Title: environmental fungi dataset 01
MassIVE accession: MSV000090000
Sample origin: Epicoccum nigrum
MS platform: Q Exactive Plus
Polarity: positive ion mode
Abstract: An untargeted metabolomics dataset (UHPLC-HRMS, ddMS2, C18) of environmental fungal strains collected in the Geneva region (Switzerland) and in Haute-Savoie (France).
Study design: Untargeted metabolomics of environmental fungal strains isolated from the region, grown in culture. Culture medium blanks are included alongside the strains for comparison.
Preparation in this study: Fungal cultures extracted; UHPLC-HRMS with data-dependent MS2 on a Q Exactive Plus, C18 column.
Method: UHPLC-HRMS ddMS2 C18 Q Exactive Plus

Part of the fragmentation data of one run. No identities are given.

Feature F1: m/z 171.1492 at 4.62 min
m/z: 171.1494 89.0716 72.0452 83.0863 55.0551 69.0706 148.0185 97.0080
Intensity: 999 657 623 159 97 41 40 33

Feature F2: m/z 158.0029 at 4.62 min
m/z: 125.0029 97.0082 106.9925 78.9977 102.0919 139.0185
Intensity: 999 469 272 128 50 44

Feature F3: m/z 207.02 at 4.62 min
m/z: 115.9645 143.0164 55.0187 133.9748 184.0019 116.9724 115.0216 165.9914
Intensity: 999 483 450 378 242 236 113 108

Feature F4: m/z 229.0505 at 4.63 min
m/z: 229.0510 65.9588 95.0859 89.0158 167.0072 181.8753
Intensity: 999 175 33 27 26 23

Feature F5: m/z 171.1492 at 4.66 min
m/z: 171.1493 89.0716 72.0452 83.0863 55.0551 148.0185 69.0706 97.0081 93.0580
Intensity: 999 635 581 151 106 36 36 36 27

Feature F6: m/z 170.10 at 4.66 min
m/z: 170.0965 93.0579 128.9509 146.9614 92.0501 55.9353 88.9690 65.0393
Intensity: 999 210 154 143 122 33 21 14

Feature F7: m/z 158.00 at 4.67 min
m/z: 125.0028 97.0082 106.9924 78.9977 102.0919 139.0182 158.0024
Intensity: 999 504 292 143 54 44 42

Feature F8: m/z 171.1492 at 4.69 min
m/z: 171.1493 89.0716 72.0452 83.0862 55.0551 148.0186 126.9555 94.0611 97.0080 69.0705
Intensity: 999 613 609 164 117 46 29 29 27 25

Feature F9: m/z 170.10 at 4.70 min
m/z: 170.0966 93.0579 128.9510 146.9615 92.0501 55.9353 88.9693 146.9816 65.0393
Intensity: 999 212 175 135 133 28 25 21 15

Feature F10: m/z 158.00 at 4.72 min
m/z: 125.0028 97.0082 106.9924 78.9977 102.0918 139.0182
Intensity: 999 496 304 151 57 41

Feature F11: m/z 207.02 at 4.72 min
m/z: 115.9645 143.0163 133.9747 55.0188 184.0014 116.9721 165.9915 115.0216 175.0427 156.9909
Intensity: 999 510 467 420 322 295 118 83 45 44

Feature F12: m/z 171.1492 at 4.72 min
m/z: 171.1493 89.0716 72.0452 83.0863 55.0551 69.0706 94.0612 148.0183 97.0082 126.9557
Intensity: 999 638 595 158 118 36 35 34 33 26

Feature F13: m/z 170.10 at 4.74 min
m/z: 170.0966 93.0579 128.9510 92.0501 146.9616 55.9354 65.0393 146.9815
Intensity: 999 182 137 131 108 31 14 14

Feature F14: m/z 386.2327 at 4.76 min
m/z: 107.0496 368.2225 386.2329 206.0810 126.0190 192.1019 156.0664 69.0705 262.1807 250.0703 100.0397
Intensity: 999 689 626 169 130 86 82 81 73 47 46

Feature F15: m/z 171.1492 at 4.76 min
m/z: 171.1493 89.0716 72.0452 83.0862 55.0551 93.0580 97.0080 148.0188 69.0707
Intensity: 999 613 579 134 123 29 28 26 25

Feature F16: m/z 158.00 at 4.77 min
m/z: 125.0028 97.0082 106.9924 78.9977 102.0919 139.0183 148.0188
Intensity: 999 452 260 144 67 55 43

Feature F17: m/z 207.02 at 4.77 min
m/z: 115.9645 133.9748 143.0163 55.0188 184.0015 116.9723 165.9913 115.0216
Intensity: 999 458 414 378 271 221 104 80

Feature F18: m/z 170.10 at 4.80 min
m/z: 170.0966 93.0579 146.9614 128.9510 92.0501 55.9353 88.9688 65.0394 146.9818
Intensity: 999 200 127 126 125 31 18 18 16

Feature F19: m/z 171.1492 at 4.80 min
m/z: 171.1493 89.0716 72.0452 83.0863 55.0551 69.0706 93.0580 97.0081 148.0183 94.0613
Intensity: 999 592 559 147 108 32 32 30 28 25

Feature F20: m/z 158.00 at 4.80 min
m/z: 125.0028 97.0082 106.9924 78.9978 102.0917
Intensity: 999 459 266 134 75

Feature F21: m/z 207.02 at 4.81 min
m/z: 115.9645 143.0163 133.9748 55.0187 184.0016 116.9723 165.9912 115.0217 192.1468
Intensity: 999 525 519 441 307 293 120 90 41

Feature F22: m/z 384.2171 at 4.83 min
m/z: 366.2066 384.2173 216.0658 248.0555 296.1283 230.0812 134.0603 204.0658 282.1131 162.0550 242.0813 298.1443 260.0921 69.0706 272.0919 244.0975 107.0497
Intensity: 999 445 347 294 167 148 125 104 99 81 80 76 61 55 54 52 52

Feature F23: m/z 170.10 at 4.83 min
m/z: 170.0965 93.0579 92.0501 128.9510 146.9614 55.9352 88.9690 146.9815 153.0702
Intensity: 999 213 134 120 120 19 17 17 13

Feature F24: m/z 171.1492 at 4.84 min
m/z: 171.1494 89.0716 72.0452 83.0863 55.0551 69.0706 97.0080 94.0612 148.0188 93.0579
Intensity: 999 524 512 103 92 35 33 28 27 24

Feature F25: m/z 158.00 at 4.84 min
m/z: 125.0028 97.0082 106.9924 78.9978 102.0919 139.0182 148.0186
Intensity: 999 493 278 141 75 50 45

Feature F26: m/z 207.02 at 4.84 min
m/z: 115.9645 133.9749 143.0164 55.0187 184.0017 116.9722 165.9911 115.0215 175.0421
Intensity: 999 457 439 368 288 271 114 83 68

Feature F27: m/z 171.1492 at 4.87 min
m/z: 171.1493 89.0716 72.0452 83.0863 55.0551 65.9610 148.0186 69.0706 94.0613 93.0580
Intensity: 999 613 599 149 73 53 37 29 26 26

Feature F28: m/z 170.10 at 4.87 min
m/z: 170.0966 93.0579 128.9510 92.0502 146.9614 55.9352 65.0394 88.9692
Intensity: 999 225 136 129 108 29 15 14

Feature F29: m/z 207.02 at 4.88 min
m/z: 115.9644 133.9748 143.0164 55.0187 116.9722 184.0020 165.9910 156.9910 115.0215 175.0429
Intensity: 999 508 460 407 266 264 134 98 87 43

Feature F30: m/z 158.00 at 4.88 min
m/z: 125.0028 97.0082 106.9924 78.9977 102.0919 148.0183 139.0182
Intensity: 999 493 315 136 86 56 40
